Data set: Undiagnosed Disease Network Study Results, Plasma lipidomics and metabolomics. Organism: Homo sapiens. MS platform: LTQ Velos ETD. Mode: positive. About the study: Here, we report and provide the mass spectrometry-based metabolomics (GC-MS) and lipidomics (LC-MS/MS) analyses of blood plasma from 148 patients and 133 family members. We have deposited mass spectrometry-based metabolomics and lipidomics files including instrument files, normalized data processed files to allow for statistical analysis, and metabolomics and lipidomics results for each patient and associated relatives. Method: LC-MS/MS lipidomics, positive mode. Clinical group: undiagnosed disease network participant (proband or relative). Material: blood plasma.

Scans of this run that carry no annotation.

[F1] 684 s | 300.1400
(283.1082, 999)
(282.3063, 427)
(272.0703, 377)
(112.0187, 275)
(196.0465, 155)
(255.9563, 138)
(226.0196, 117)
(264.2053, 97)
(241.9752, 85)
(263.0699, 84)
(256.8664, 80)
(265.0656, 78)
(254.1879, 77)
(251.1313, 67)
(243.2775, 65)
(86.0328, 60)
(205.8509, 60)
(237.1680, 59)
(240.2976, 57)
(148.0432, 53)
(277.9638, 53)
(255.2806, 48)
(109.0720, 47)
(182.1134, 44)
(128.9558, 42)
(106.0331, 40)
(188.1406, 35)
(122.9533, 34)

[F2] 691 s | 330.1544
(207.1448, 999)
(186.0342, 323)
(268.2973, 316)
(313.2413, 268)
(269.2853, 214)
(270.1187, 111)
(312.2540, 106)
(272.2108, 106)
(258.1952, 104)
(255.1508, 84)
(145.0679, 73)
(187.1232, 62)
(302.8271, 53)
(311.3720, 45)
(270.9781, 45)
(308.1359, 43)
(289.1037, 42)
(295.2652, 39)
(292.7080, 37)
(320.7124, 32)
(294.2383, 32)
(191.1797, 31)
(197.0792, 27)
(171.0536, 27)
(165.2060, 26)
(267.3035, 26)
(161.1236, 26)
(254.1036, 25)

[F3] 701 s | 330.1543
(207.0613, 999)
(268.3126, 278)
(186.1100, 239)
(313.1591, 198)
(312.2177, 170)
(145.0275, 148)
(270.1226, 92)
(269.2233, 87)
(272.1342, 85)
(258.0916, 80)
(302.2406, 62)
(253.0108, 59)
(311.1873, 52)
(125.0148, 45)
(206.2081, 42)
(271.0627, 38)
(197.1102, 37)
(291.0925, 36)
(187.1203, 35)
(288.2441, 35)
(183.0706, 35)
(124.0758, 34)
(111.0091, 33)
(267.0872, 33)
(245.0851, 32)
(293.9323, 32)
(255.2038, 32)
(256.1814, 29)

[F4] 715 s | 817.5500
(576.1886, 999)
(632.2419, 779)
(219.0954, 102)
(688.3559, 99)
(631.0894, 48)
(800.6616, 36)

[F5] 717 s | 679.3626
(661.4583, 999)
(662.4595, 841)
(643.3495, 515)
(619.1423, 451)
(619.9473, 421)
(623.3799, 249)
(621.5126, 235)
(620.8643, 212)
(594.0730, 204)
(660.7426, 192)
(633.4929, 178)
(560.3127, 157)
(184.0666, 122)
(594.8424, 122)
(531.4428, 112)
(533.2737, 111)
(388.3189, 108)
(631.4868, 93)
(358.2213, 93)
(593.3370, 91)
(475.3570, 90)
(647.3588, 85)
(580.9942, 85)
(449.3213, 80)
(542.9833, 78)
(452.9358, 76)
(457.4046, 75)
(435.3626, 71)

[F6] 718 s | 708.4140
(184.0734, 999)
(621.3126, 408)
(623.3976, 144)
(185.0776, 117)
(574.7988, 86)
(428.0003, 85)
(546.9496, 81)
(498.1303, 81)
(456.8995, 72)
(425.1947, 72)
(144.0635, 70)
(109.8543, 63)

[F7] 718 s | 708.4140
(621.2975, 999)
(690.5873, 236)
(184.0392, 112)
(689.5345, 111)
(622.4160, 101)
(623.4189, 94)
(620.5185, 61)
(691.4484, 48)
(647.6846, 41)
(648.3279, 36)
(673.2663, 30)
(672.1332, 28)
(650.4815, 24)
(565.3654, 21)
(359.4033, 20)

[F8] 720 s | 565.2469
(509.1489, 999)
(335.1655, 192)
(271.1835, 100)
(453.1227, 75)
(279.0992, 71)
(215.1006, 38)
(241.1662, 31)
(508.2813, 22)

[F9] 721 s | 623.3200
(623.3174, 999)
(434.1574, 604)
(433.1544, 392)
(435.1599, 113)
(147.1170, 70)
(244.9977, 67)
(377.0917, 63)
(378.0948, 59)
(295.1097, 39)
(148.1204, 37)
(321.0284, 32)
(296.1126, 31)
(189.1639, 29)
(566.2520, 29)
(239.0470, 25)
(510.1881, 24)
(190.1673, 19)
(352.1750, 19)
(223.0525, 18)
(322.0319, 18)

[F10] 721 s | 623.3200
(434.0899, 999)
(433.1081, 678)
(566.2155, 345)
(510.1415, 221)
(567.1623, 209)
(435.0868, 185)
(377.0370, 125)
(378.0332, 111)
(454.0369, 95)
(511.1404, 86)
(509.1383, 67)
(320.9782, 63)
(296.0556, 61)
(352.1507, 60)
(351.1164, 59)
(295.1381, 51)
(238.9778, 51)
(279.0828, 46)
(245.0352, 43)
(280.0629, 42)
(272.2231, 40)
(223.0113, 40)
(565.3065, 40)
(453.0543, 39)
(336.2122, 37)
(321.9843, 36)
(215.0580, 33)
(216.2120, 27)

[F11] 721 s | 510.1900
(237.0794, 999)
(239.0758, 746)
(238.0799, 340)
(223.0519, 317)
(510.1884, 164)
(453.1220, 151)
(454.1258, 119)
(224.0552, 102)
(279.1140, 83)
(313.0951, 39)
(241.0619, 39)
(397.0587, 37)
(280.1179, 36)
(297.1250, 33)
(398.0682, 24)
(298.1271, 20)

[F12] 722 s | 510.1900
(461.0581, 999)
(237.0661, 193)
(239.0988, 176)
(453.0933, 156)
(454.1018, 129)
(238.1109, 81)
(459.5125, 25)
(313.1541, 23)

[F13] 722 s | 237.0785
(104.1321, 999)
(219.2739, 484)
(206.7558, 308)
(161.0783, 118)
(218.1899, 94)
(179.0587, 38)

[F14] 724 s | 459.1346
(237.0795, 999)
(163.0606, 192)
(355.0702, 112)
(221.0845, 109)
(281.0514, 56)
(149.0449, 47)
(285.0098, 40)
(181.0712, 39)
(299.0620, 39)
(239.0950, 35)
(371.0649, 21)

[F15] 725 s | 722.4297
(705.5438, 999)
(659.3330, 546)
(435.4081, 509)
(704.5245, 427)
(587.6829, 402)
(623.3768, 397)
(676.1950, 344)
(621.2656, 331)
(677.6245, 304)
(661.5357, 303)
(628.6754, 288)
(660.3052, 277)
(662.5236, 249)
(625.9853, 224)
(669.0830, 217)
(675.2714, 203)
(436.4655, 195)
(622.0811, 184)
(637.4608, 183)
(615.4413, 171)
(686.6631, 167)
(665.5323, 163)
(235.0721, 138)
(658.3785, 134)
(485.4603, 131)
(687.5250, 129)
(491.1808, 128)
(617.5677, 128)

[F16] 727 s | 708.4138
(621.3344, 999)
(622.3134, 170)
(690.6594, 107)
(630.6343, 70)
(562.5677, 69)
(691.3586, 58)
(689.9916, 57)
(623.8418, 50)
(349.2437, 39)
(635.1943, 38)
(590.5061, 35)
(465.2418, 22)
(640.3044, 20)

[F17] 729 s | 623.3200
(623.3173, 999)
(434.1572, 419)
(433.1541, 252)
(435.1596, 114)
(244.9975, 48)
(147.1169, 44)
(377.0907, 41)
(378.0952, 40)
(148.1199, 27)
(296.1124, 21)
(295.1089, 20)
(321.0280, 18)
(189.1633, 17)
(566.2543, 15)
(510.1898, 15)
(322.0310, 13)
(239.0472, 13)
(190.1678, 12)
(567.2548, 11)

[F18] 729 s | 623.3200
(567.1686, 999)
(511.1270, 436)
(566.2731, 415)
(434.0720, 366)
(510.1184, 264)
(433.0627, 248)
(336.1218, 124)
(272.1692, 105)
(335.0516, 89)
(337.1345, 86)
(435.0752, 77)
(242.1071, 76)
(271.1084, 68)
(280.0482, 64)
(241.1527, 63)
(509.1206, 62)
(565.3568, 58)
(454.0515, 56)
(279.0504, 56)
(273.2431, 52)
(215.0457, 47)
(377.0779, 45)
(243.1932, 42)
(377.9882, 37)
(216.1242, 34)
(455.0731, 33)
(281.0217, 30)
(352.2010, 27)

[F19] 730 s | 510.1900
(237.0794, 999)
(239.0759, 759)
(238.0801, 338)
(223.0517, 76)
(510.1898, 59)
(224.0548, 36)
(454.1279, 33)
(453.1246, 27)
(313.0976, 24)

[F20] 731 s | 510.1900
(461.0344, 999)
(239.0656, 178)
(237.0423, 146)
(238.1740, 68)
(453.0961, 55)
(454.1803, 48)
(313.0971, 21)

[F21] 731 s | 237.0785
(219.1613, 999)
(104.0794, 285)
(161.0784, 198)
(177.2069, 158)
(140.9909, 109)
(159.0196, 99)
(221.1178, 92)
(210.1224, 83)
(105.1115, 81)
(201.2440, 71)
(179.0757, 65)
(163.2135, 62)
(195.1806, 38)

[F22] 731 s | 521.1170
(223.0638, 999)
(281.0513, 983)
(299.0621, 743)
(225.0428, 408)
(149.0446, 194)
(415.0373, 134)
(354.9244, 101)
(400.9863, 92)
(207.0343, 90)
(418.9896, 76)
(246.2684, 70)
(118.0214, 69)
(203.0711, 67)
(310.2527, 63)
(470.9115, 61)
(259.3249, 61)
(104.0399, 60)
(118.1204, 59)
(134.9288, 53)

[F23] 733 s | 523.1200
(505.1178, 999)
(283.0811, 894)
(299.0720, 566)
(281.0481, 559)
(223.1061, 511)
(301.0772, 495)
(282.0175, 449)
(225.0804, 314)
(297.1182, 240)
(300.0775, 174)
(504.4347, 156)
(224.0394, 127)
(209.0150, 109)
(298.1733, 93)
(227.0598, 79)
(491.1208, 74)
(487.4823, 50)
(207.2132, 35)
(207.8726, 35)
(210.9661, 32)
(226.1714, 32)
(435.4413, 31)
(303.3675, 31)
(305.1179, 29)
(514.3411, 27)
(125.8684, 26)
(305.8556, 26)
(465.1175, 26)

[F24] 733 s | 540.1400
(523.1399, 999)
(521.7624, 161)
(327.2565, 36)
(506.0242, 32)
(512.4841, 30)
(507.2135, 24)
(405.2148, 22)

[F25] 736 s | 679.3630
(662.4500, 999)
(661.3487, 919)
(621.3590, 764)
(619.3458, 404)
(643.2108, 218)
(594.2084, 163)
(625.9488, 161)
(660.3251, 142)
(605.5347, 130)
(219.0889, 119)
(435.0568, 117)
(461.1162, 115)
(623.1998, 114)
(447.3399, 114)
(620.2435, 110)
(644.6868, 97)
(353.2290, 88)
(533.1882, 86)
(567.3079, 84)
(493.1771, 82)
(665.7147, 76)
(637.5040, 76)
(507.5865, 74)
(617.3720, 70)
(607.5863, 69)
(635.3007, 69)
(543.1110, 64)
(173.0070, 64)

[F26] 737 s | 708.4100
(623.4219, 999)
(690.6595, 892)
(621.4230, 753)
(691.5365, 594)
(689.8693, 455)
(650.4370, 447)
(649.5160, 403)
(571.9185, 360)
(661.4351, 354)
(578.2343, 332)
(590.4988, 322)
(682.0745, 316)
(648.5070, 303)
(681.1832, 291)
(664.6254, 284)
(647.8291, 278)
(549.5244, 255)
(698.9095, 237)
(622.7294, 236)
(634.3503, 232)
(672.2812, 213)
(673.6059, 202)
(663.8983, 180)
(674.8715, 149)
(645.3735, 148)
(617.7051, 134)
(230.8571, 130)
(393.1008, 124)

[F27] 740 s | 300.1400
(283.1194, 999)
(282.2865, 822)
(254.0281, 609)
(259.0327, 605)
(240.1248, 349)
(241.0692, 302)
(258.0380, 234)
(244.1938, 229)
(242.1556, 223)
(242.9654, 121)
(239.0252, 112)
(269.2315, 105)
(197.0852, 103)
(199.7798, 93)
(236.1015, 88)
(247.1751, 86)
(185.1366, 84)
(124.9109, 73)
(222.2031, 66)
(265.1781, 65)
(277.0953, 63)
(171.9886, 63)
(129.0853, 61)
(257.1654, 58)
(223.0725, 58)
(112.9457, 58)
(112.0203, 55)
(151.1436, 52)

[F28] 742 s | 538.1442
(104.1067, 999)
(229.9233, 841)
(269.9670, 713)
(477.2763, 560)
(407.7982, 467)
(95.8892, 450)
(497.3578, 442)
(100.0484, 429)
(360.8693, 390)
(157.0057, 385)
(110.9636, 376)
(281.3438, 373)
(412.4828, 367)
(174.0286, 364)
(350.3256, 360)
(90.8980, 345)
(299.3559, 328)

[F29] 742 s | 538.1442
(520.6006, 999)
(521.2449, 946)
(477.3026, 372)
(519.5115, 300)
(505.1490, 243)
(529.1822, 219)
(478.1236, 175)
(502.8526, 152)
(480.3019, 137)
(501.5736, 105)
(337.2249, 89)
(512.2628, 89)
(495.2540, 79)
(283.1740, 76)
(456.3579, 70)
(493.4112, 65)
(453.2302, 63)
(475.2848, 62)
(136.9911, 62)
(464.2022, 60)
(462.9877, 58)
(508.4558, 57)
(449.4549, 57)
(164.9968, 55)
(395.4371, 54)
(530.3019, 50)
(448.2870, 48)
(392.1943, 48)

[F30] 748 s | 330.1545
(207.0635, 999)
(186.1050, 370)
(268.2346, 268)
(313.1564, 244)
(312.1449, 198)
(269.3208, 167)
(272.0723, 157)
(330.1592, 153)
(145.0620, 137)
(302.7564, 94)
(258.1432, 92)
(270.2686, 76)
(295.1944, 63)
(289.0156, 58)
(259.1580, 45)
(123.0428, 43)
(175.9193, 40)
(204.1399, 36)
(121.0765, 28)
(320.7977, 27)
(194.9907, 24)
(193.0709, 21)
(178.0387, 21)
(163.1128, 21)
(281.0868, 21)
(294.1718, 21)
(155.0490, 20)
(146.0690, 20)
